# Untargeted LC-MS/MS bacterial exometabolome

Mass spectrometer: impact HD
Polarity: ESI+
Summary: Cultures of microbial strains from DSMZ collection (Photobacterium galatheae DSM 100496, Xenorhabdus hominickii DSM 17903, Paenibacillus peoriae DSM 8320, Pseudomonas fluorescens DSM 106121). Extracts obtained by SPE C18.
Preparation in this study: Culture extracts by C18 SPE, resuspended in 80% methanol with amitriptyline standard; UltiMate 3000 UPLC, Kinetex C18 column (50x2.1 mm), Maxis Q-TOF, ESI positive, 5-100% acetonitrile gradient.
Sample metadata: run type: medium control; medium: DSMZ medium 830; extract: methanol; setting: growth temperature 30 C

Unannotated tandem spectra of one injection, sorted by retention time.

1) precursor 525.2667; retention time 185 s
**intense, over 50%** 263.119
**moderate, 15 to 50%** 120.040 136.039 235.122 264.123
**faint, up to 15%** 70.013 72.030 84.032 86.049 110.028 116.029 129.064 130.026 137.041 143.082 155.048 159.059 166.055 169.102 173.097 183.120 185.137 197.101 217.109 229.128 236.126 426.194 484.322

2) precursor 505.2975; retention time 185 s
**intense, over 50%** 229.131
**moderate, 15 to 50%** 136.039 249.139
**faint, up to 15%** 70.013 84.032 86.048 110.029 120.040 129.064 137.042 159.058 183.120 211.118 230.135 244.143 266.143

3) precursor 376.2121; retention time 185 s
**intense, over 50%** 120.040 229.131
**moderate, 15 to 50%** 70.013 86.049 110.029 217.109
**faint, up to 15%** 72.031 83.997 84.033 121.041 129.063 130.026 132.043 132.065 136.045 144.048 159.059 166.055 170.030 172.083 183.120 185.135 230.135 231.101 233.141 245.106 263.119 292.970

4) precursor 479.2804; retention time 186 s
**intense, over 50%** 173.097
**moderate, 15 to 50%** 86.048 110.029 120.041 129.064 136.039 159.059 201.096
**faint, up to 15%** 70.014 84.033 101.027 116.031 128.068 130.027 132.064 141.066 155.086 156.043 166.054 170.028 174.102 187.116 197.098 215.113 221.103 226.095 279.153 477.271

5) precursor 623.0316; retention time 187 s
**intense, over 50%** 540.003 623.032
**moderate, 15 to 50%** 393.960 455.980 475.989 477.984 558.014
**faint, up to 15%** 289.926 331.940 351.948 353.943 413.968 415.964 457.976 541.006

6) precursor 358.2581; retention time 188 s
**intense, over 50%** 86.049
**moderate, 15 to 50%** 110.030 199.153
**faint, up to 15%** 70.013 72.031 83.998 84.032 87.053 91.009 104.989 111.032 120.041 128.068 129.028 129.064 130.026 132.063 136.039 147.065 163.042 181.102 197.101 200.155 227.150 231.094 245.165 246.166 292.971

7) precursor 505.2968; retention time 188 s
**intense, over 50%** 86.049 136.039 229.131
**moderate, 15 to 50%** 70.013 84.033 110.030 120.042 129.065 159.058 230.133 231.101 244.143
**faint, up to 15%** 83.996 130.027 132.065 143.083 155.050 156.043 183.120 201.095 205.073 226.134 248.131 249.143 263.118 266.141 277.135 303.136

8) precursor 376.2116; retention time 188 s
**intense, over 50%** 120.040
**moderate, 15 to 50%** 70.014 110.029 219.124 229.132
**faint, up to 15%** 72.030 83.997 84.033 86.048 95.014 112.042 115.046 121.044 129.064 130.028 130.065 132.043 132.066 136.039 156.045 159.058 170.028 175.088 183.119 217.111 231.101 232.101 292.971

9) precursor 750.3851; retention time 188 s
**intense, over 50%** 465.228
**moderate, 15 to 50%** 185.064 187.079 258.138 266.130 281.132 284.143 466.232
**faint, up to 15%** 86.049 129.064 136.038 157.065 159.079 167.050 182.052 213.119 228.108 238.132 256.144 267.138 285.145 286.139 368.168 447.216 467.230 489.222 551.291 750.386

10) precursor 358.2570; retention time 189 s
**intense, over 50%** 86.049
**moderate, 15 to 50%** 110.029 199.154
**faint, up to 15%** 70.013 83.996 84.033 87.053 98.931 104.990 115.046 120.040 129.029 129.065 130.028 132.044 132.064 136.039 139.050 146.063 159.066 163.043 169.074 175.090 181.105 197.101 227.153 245.165 292.970

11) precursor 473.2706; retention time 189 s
**intense, over 50%** 229.131
**moderate, 15 to 50%** 70.014 86.049 120.040 217.109 230.134 245.107
**faint, up to 15%** 110.029 121.043 129.062 130.027 132.065 136.039 156.043 159.059 171.082 183.120 188.042 200.114 201.095 211.079 218.111 263.118 279.151 302.135 360.182 376.211 473.269

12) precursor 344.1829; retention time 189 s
**intense, over 50%** 110.029 158.063
**moderate, 15 to 50%** 70.014 86.049 141.066 159.063 168.049 170.065 183.120 321.097
**faint, up to 15%** 84.033 104.990 112.045 113.065 120.040 129.065 130.026 130.048 143.037 144.044 156.047 163.042 170.028 178.103 183.060 185.078 223.131 251.129
